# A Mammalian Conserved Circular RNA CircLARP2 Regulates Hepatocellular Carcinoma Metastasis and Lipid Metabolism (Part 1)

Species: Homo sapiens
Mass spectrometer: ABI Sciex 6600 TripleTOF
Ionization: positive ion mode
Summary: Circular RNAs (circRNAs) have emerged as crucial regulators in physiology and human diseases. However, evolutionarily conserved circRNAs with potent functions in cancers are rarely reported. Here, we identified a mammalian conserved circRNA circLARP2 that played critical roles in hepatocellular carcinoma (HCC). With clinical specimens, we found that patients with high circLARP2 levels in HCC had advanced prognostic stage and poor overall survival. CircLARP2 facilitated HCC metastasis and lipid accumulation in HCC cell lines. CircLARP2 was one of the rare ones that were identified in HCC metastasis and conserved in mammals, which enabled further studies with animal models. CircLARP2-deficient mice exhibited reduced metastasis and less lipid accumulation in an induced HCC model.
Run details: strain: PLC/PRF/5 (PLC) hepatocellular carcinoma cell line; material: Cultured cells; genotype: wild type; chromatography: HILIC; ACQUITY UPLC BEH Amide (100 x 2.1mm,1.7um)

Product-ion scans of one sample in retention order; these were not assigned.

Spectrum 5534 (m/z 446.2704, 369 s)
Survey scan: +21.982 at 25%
112.087:20 120.003:20 157.108:20 164.034:100 191.029:20 211.108:20 211.126:40 219.125:40 225.172:40 228.144:40 253.170:20 263.183:20 305.056:20 313.226:20 340.190:20 358.204:20 375.262:40 429.236:40

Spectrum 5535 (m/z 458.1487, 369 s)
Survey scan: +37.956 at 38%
70.060:100 339.029:100

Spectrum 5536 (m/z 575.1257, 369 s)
110.076:12 151.981:12 153.996:24 160.038:24 165.988:12 176.068:12 195.035:12 217.071:12 223.013:12 241.033:100 295.071:24 297.095:24 335.100:12 398.092:12 416.089:48

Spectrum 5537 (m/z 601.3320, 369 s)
165.988:19 195.974:19 213.122:37 305.048:19 310.189:37 323.064:56 323.079:75 407.185:19 407.217:75 407.234:100 474.057:19 474.078:19 474.094:19 504.313:19 583.273:56 601.337:93

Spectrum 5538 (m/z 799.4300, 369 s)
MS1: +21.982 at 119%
524.277:10 623.333:10 710.389:5 799.430:100

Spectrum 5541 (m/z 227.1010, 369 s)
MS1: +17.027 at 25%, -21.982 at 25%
62.983:20 83.059:20 84.082:20 109.071:20 110.075:100 124.083:80 209.087:20

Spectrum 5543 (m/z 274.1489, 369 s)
60.052:33 70.065:100 72.078:67 84.083:33 91.058:33 96.045:67 97.024:33 100.037:67 109.027:33 112.083:33 113.982:33 114.046:33 115.086:33 116.071:100 130.051:67 158.101:67 175.115:100 192.062:67

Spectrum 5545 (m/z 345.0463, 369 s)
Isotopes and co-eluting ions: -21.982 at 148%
62.978:25 70.067:50 84.053:25 114.045:25 141.986:50 158.089:25 158.100:50 175.120:25 181.008:25 185.111:25 194.020:50 213.099:50 229.128:25 271.167:25 327.021:25 327.044:100

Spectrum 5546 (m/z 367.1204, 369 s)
138.048:5 139.054:5 205.059:11 205.067:11 232.990:5 262.992:5 277.072:5 367.124:100

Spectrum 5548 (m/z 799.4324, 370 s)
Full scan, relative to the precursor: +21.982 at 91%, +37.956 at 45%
354.168:3 453.241:3 524.277:5 524.297:3 623.319:8 623.375:10 710.359:5 710.408:5 781.407:3 799.426:100

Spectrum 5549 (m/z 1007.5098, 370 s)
799.418:4 799.470:4 1007.501:100

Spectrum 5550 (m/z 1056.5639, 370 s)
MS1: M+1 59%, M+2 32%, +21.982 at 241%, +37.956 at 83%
710.352:1 710.378:1 763.407:1 781.419:1 799.422:1 799.485:3 862.439:1 862.468:3 862.517:3 880.434:1 880.484:4 880.517:1 880.542:1 898.513:3 949.472:1 967.517:3 1053.241:3 1056.564:100

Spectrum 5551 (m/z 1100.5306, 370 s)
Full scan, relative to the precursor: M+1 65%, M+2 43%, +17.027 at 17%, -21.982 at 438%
1056.518:5 1056.568:7 1056.646:2 1097.044:2 1100.523:100

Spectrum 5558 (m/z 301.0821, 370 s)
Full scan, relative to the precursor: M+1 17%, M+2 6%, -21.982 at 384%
70.062:60 84.052:20 90.057:20 141.099:20 151.106:20 152.033:100 152.075:20 153.106:20 170.038:20 170.049:40 172.029:20 238.044:20 283.059:40

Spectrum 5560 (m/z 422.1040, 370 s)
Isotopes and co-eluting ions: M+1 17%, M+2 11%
104.104:16 198.972:8 221.014:16 222.032:16 280.088:16 280.097:8 281.065:8 281.093:8 317.065:8 351.154:8 389.220:8 406.108:8 406.148:16 422.107:100

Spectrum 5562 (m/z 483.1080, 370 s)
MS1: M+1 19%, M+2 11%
104.109:29 221.014:7 236.988:15 280.081:15 280.104:7 296.044:7 296.064:29 483.113:100

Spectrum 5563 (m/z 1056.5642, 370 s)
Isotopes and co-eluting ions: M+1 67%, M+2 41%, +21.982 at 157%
710.362:1 710.422:1 763.384:1 799.461:2 862.443:1 862.521:1 880.475:4 880.521:2 931.480:1 967.513:1 967.561:2 1053.241:2 1056.554:100

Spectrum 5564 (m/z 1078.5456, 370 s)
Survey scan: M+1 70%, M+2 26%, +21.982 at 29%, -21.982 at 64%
821.359:1 821.387:1 821.423:1 1056.504:1 1056.586:2 1056.609:1 1075.074:1 1075.152:2 1075.226:1 1078.533:100

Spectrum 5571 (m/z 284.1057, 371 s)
60.075:3 60.084:12 71.068:6 86.096:47 98.986:6 101.040:12 104.104:100 124.994:35 127.037:3 130.125:3 150.993:3 164.925:3 166.060:15 184.069:9 207.020:9 236.086:9 266.093:9 266.114:6

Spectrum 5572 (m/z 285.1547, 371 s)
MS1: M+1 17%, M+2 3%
45.047:2 57.034:2 82.066:2 84.057:2 85.025:2 86.095:2 87.098:4 92.050:2 96.045:2 96.056:4 109.074:9 119.064:4 134.068:7 136.089:100 153.111:66 160.070:4 178.091:7 267.107:4

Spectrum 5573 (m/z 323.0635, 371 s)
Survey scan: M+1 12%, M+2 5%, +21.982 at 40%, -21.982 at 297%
136.084:15 174.014:46 194.000:15 194.020:100 278.039:31

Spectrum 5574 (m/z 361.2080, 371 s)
60.079:7 86.096:3 104.109:100 184.076:2 315.119:2

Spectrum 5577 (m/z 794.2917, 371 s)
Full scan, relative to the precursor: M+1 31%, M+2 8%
104.104:7 280.095:18 361.213:3 537.200:100

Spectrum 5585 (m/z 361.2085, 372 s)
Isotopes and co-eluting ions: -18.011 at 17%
60.082:2 104.107:100

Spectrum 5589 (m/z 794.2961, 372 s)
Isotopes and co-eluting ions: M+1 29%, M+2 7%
104.107:3 280.095:10 361.214:2 537.194:80 794.301:100

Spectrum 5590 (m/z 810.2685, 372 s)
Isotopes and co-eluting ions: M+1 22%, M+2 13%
104.106:4 236.985:2 272.121:2 280.095:2 280.114:2 296.062:44 361.211:4 361.240:2 537.197:14 553.166:100 794.309:11 794.360:2 810.273:65

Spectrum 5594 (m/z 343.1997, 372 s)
71.070:12 86.095:100

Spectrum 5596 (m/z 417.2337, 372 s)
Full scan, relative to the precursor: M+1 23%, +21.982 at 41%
60.082:4 101.059:6 104.110:6 105.115:4 160.131:100

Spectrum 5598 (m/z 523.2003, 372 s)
104.104:40 240.089:7 258.117:76 258.138:7 259.116:7 266.100:21 280.093:14 280.109:7 310.120:100 361.211:7 369.203:14 464.084:7 464.111:28 464.142:14 464.154:7 515.234:14

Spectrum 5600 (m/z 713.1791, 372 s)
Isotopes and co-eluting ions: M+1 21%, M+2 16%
104.106:46 221.022:9 272.131:9 280.090:100 361.195:28 361.205:37 361.238:9 456.076:46 456.103:28 456.115:37 456.271:9 537.181:56 537.207:46 664.206:9

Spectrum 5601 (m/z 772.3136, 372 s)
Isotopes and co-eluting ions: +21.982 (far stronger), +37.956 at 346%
104.110:4 258.113:23 280.102:2 361.197:3 361.219:4 515.218:100 515.275:2

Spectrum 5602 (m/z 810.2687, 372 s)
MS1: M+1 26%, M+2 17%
104.110:4 237.005:3 296.062:47 361.214:4 553.176:100 810.269:49

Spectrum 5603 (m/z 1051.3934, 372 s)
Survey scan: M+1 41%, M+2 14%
537.178:2 537.204:4 794.301:58 1051.409:100

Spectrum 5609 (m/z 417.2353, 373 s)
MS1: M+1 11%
60.080:3 101.056:3 104.102:3 160.133:100

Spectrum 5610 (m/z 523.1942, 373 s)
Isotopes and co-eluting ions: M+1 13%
86.091:17 104.104:34 160.129:34 240.098:67 248.060:17 258.111:17 266.091:51 280.088:34 280.105:17 310.128:84 310.150:34 369.189:34 369.198:17 464.100:34 464.121:84 523.197:100

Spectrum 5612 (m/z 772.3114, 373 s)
258.111:18 361.214:2 515.212:100

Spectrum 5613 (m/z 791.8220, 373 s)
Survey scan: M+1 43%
104.106:20 515.208:100 535.180:20 537.198:20 662.722:20 662.741:20 663.211:20 663.244:40 663.750:20 772.290:20

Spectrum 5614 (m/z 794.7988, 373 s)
104.106:12 221.022:5 280.093:43 361.208:5 537.195:100 538.198:8

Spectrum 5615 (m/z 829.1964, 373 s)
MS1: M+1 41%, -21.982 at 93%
104.106:21 221.016:14 272.119:7 280.067:7 280.081:34 361.200:7 537.201:100 538.175:14 538.208:7 572.078:7 572.098:21 794.250:20 794.302:50 794.345:14 795.260:14 795.280:34 795.316:21 795.348:14

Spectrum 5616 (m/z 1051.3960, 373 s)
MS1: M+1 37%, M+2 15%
537.178:2 794.302:49 1051.396:100

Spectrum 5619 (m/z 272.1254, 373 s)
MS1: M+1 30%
60.082:20 86.094:40 104.103:40 104.116:20 139.014:100 139.024:20 231.123:20

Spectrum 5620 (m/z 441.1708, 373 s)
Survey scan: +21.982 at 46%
104.104:75 124.996:25 184.073:75 221.022:25 258.109:100 280.100:25

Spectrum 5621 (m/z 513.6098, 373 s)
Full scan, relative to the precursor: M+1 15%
104.106:33 258.109:100

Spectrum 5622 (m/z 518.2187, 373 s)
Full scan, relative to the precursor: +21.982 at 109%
60.075:11 104.112:87 105.105:22 106.105:11 127.005:11 258.113:77 259.114:89 259.132:100 260.110:62 261.120:65

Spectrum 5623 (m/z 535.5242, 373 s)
104.104:100 258.104:100 280.081:100 281.032:100

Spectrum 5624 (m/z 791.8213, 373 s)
534.206:33 534.696:33 537.185:67 662.704:33 662.741:67 662.762:33 663.222:67 663.265:100 663.743:33

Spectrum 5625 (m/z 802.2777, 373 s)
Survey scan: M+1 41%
104.104:12 258.106:12 280.077:12 280.093:12 296.055:24 296.067:24 296.086:12 537.178:37 537.214:24 545.141:24 545.174:61 553.153:37 553.183:37 794.238:37 794.258:24 794.286:37 794.321:61 802.266:100

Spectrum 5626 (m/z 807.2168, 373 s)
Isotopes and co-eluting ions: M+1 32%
104.103:5 280.081:16 280.100:16 361.208:16 361.219:5 377.099:5 506.120:10 506.149:16 515.193:5 537.181:16 537.198:10 537.224:5 545.158:16 545.187:10 550.140:26 550.160:10 763.218:21 807.205:100

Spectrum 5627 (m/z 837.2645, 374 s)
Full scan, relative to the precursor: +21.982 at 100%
104.104:25 280.074:25 361.195:25 361.211:25 515.189:25 537.175:25 537.204:75 537.217:25 545.135:25 580.136:25 580.156:100 683.257:25 794.310:25

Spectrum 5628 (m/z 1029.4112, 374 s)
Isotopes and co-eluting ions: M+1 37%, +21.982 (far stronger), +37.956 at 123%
258.109:7 515.218:100 772.161:7 772.325:74 1026.219:7 1029.422:89

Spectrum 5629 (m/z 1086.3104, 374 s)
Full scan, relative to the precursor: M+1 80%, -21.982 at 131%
104.110:4 515.208:4 537.191:4 772.278:4 829.151:4 829.191:28 829.228:29 829.256:4 1029.382:4 1029.440:4 1086.315:100

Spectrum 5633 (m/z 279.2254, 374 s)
56.048:37 57.069:4 61.011:13 84.041:100 86.100:13 102.054:9 104.053:45 104.104:13 106.114:9 122.056:9 130.054:13 131.019:9 133.028:48 142.054:9 149.023:68 150.049:9 168.064:22 168.073:9

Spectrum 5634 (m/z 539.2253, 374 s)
86.096:4 104.107:36 105.105:10 106.116:6 221.014:15 221.031:6 222.014:6 222.037:4 223.003:2 223.026:10 274.130:2 280.091:95 281.096:81 281.145:2 281.223:4 282.100:100 362.216:2 363.233:2

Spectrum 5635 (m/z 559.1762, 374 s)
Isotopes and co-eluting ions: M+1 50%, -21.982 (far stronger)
104.104:60 221.024:20 258.113:20 280.081:60 280.091:100 281.091:20 282.088:40 282.110:20 293.102:20 456.067:40 456.085:20 559.168:20

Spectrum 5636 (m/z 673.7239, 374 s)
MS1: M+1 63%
104.100:16 160.128:5 272.121:5 280.095:34 281.091:5 296.069:100 296.098:5 297.064:5 361.195:11 361.219:5 537.149:11 537.188:44 537.217:30 537.243:5 553.163:26

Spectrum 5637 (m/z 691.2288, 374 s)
104.104:33 258.118:33 280.086:100 280.105:33 296.050:33 296.059:33 296.067:67 434.115:100 434.151:67 537.159:33 537.188:33

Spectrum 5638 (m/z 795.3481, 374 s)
104.109:10 105.108:3 280.095:20 281.096:8 361.214:3 362.211:3 537.194:43 538.195:100

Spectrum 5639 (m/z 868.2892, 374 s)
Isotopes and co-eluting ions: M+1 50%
104.100:9 280.091:28 280.100:19 281.093:19 296.062:19 537.152:19 537.188:49 537.204:54 537.217:37 538.182:37 538.205:37 538.237:19 611.108:19 611.122:19 611.157:28 611.202:19 647.176:19 795.296:100

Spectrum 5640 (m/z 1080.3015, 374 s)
515.186:6 794.230:6 794.290:19 823.185:19 1076.920:6 1080.307:100

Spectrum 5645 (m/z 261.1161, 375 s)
60.084:7 61.085:15 84.041:22 86.095:37 87.097:15 104.110:57 105.109:100 106.111:30 107.112:22 124.997:15 126.001:15 127.000:30 128.002:15 167.069:15 168.065:22 169.085:15 185.071:15 186.084:15

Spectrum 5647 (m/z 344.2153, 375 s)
71.073:20 86.095:100 87.097:80 245.108:20 327.077:20

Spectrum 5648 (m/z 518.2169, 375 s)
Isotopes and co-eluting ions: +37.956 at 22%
104.112:36 105.108:63 106.107:9 107.114:9 258.106:54 259.114:100 260.115:58 260.135:45 261.122:45 518.217:9

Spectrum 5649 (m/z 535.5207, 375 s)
104.104:100 105.111:33 221.016:33 280.095:67 280.116:33

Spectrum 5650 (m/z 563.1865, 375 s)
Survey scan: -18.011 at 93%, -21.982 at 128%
104.104:22 221.006:7 221.018:15 247.006:15 247.026:7 258.118:22 279.219:7 280.095:61 281.089:7 281.112:7 298.062:7 306.088:100 306.102:57 427.030:15 486.081:15 486.102:22 545.177:15 545.197:15

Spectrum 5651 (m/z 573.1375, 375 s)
97.026:49 112.049:40 136.059:59 226.077:16 226.092:12 250.090:8 258.099:8 258.122:8 268.101:16 280.084:12 281.093:8 309.035:16 327.039:8 327.054:8 348.052:12 348.073:12 444.089:8 462.098:100

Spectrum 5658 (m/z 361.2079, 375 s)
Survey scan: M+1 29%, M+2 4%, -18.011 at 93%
60.082:2 104.107:100

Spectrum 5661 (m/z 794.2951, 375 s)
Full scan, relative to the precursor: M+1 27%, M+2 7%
104.109:4 280.093:9 361.209:2 537.195:100 794.302:98

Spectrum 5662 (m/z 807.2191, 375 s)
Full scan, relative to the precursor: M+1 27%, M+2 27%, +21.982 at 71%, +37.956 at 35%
104.104:11 258.113:8 280.081:11 280.086:19 361.211:15 506.130:8 506.155:8 515.196:11 537.191:100 545.148:8 550.091:8 550.107:26 763.210:11 763.234:11 763.249:8 791.829:8 794.250:11 794.294:67

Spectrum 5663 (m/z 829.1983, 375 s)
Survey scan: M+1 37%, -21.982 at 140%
104.109:6 272.122:3 280.067:3 280.091:13 361.193:3 537.162:3 537.191:9 537.218:6 539.196:6 564.154:3 572.048:3 572.105:13 572.132:6 770.109:3 826.592:3 829.204:100

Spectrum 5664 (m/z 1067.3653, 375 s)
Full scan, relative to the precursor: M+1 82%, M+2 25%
296.060:10 553.150:20 553.183:10 810.283:100 810.359:10 829.172:20 829.200:20 829.236:20

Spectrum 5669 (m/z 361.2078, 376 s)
104.106:100

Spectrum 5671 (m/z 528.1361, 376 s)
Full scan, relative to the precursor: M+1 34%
104.106:17 221.012:14 221.035:5 258.115:64 280.051:3 280.095:100 515.190:3

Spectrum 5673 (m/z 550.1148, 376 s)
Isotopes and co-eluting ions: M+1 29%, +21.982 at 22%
104.107:33 112.055:5 221.022:39 249.020:2 258.104:14 280.091:100 361.203:2 377.118:5 506.108:2 506.162:2 537.188:7 537.201:2 550.110:5

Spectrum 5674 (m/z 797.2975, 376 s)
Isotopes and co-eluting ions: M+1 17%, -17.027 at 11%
104.103:20 106.110:10 221.014:10 258.109:10 280.095:40 281.098:30 282.089:20 282.105:20 363.214:20 537.165:20 537.195:50 537.221:20 538.202:71 538.221:20 539.177:30 539.203:100 540.185:59 540.208:77
